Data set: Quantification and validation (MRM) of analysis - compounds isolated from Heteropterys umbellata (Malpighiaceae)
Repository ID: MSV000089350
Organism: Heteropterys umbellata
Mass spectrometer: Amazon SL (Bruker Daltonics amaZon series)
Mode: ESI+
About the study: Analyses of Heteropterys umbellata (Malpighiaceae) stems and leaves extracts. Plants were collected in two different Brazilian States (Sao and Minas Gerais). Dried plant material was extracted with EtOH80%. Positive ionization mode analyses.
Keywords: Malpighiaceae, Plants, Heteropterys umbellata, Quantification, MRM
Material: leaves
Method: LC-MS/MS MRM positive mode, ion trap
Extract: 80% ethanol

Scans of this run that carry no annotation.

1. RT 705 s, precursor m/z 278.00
strong (>30%): 278.10 277.89 276.12

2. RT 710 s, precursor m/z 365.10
strong (>30%): 365.00 362.96

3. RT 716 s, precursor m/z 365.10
strong (>30%): 365.01
medium (5-30%): 363.24 365.33

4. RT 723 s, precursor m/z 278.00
strong (>30%): 278.06 275.34
medium (5-30%): 276.30

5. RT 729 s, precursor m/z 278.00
strong (>30%): 278.08
medium (5-30%): 276.01

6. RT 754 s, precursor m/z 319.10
strong (>30%): 319.08
weak (<5%): 317.14

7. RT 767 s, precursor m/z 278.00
strong (>30%): 278.01 276.07
medium (5-30%): 276.39

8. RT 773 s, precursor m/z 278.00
strong (>30%): 277.96 276.07
medium (5-30%): 276.39 278.22

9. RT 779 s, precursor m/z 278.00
strong (>30%): 277.95 276.07
medium (5-30%): 278.17

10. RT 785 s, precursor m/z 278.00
strong (>30%): 277.93 276.09
weak (<5%): 278.19

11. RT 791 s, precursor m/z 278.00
strong (>30%): 277.91
medium (5-30%): 276.12 278.19

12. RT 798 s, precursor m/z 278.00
strong (>30%): 277.14 277.90
medium (5-30%): 278.17
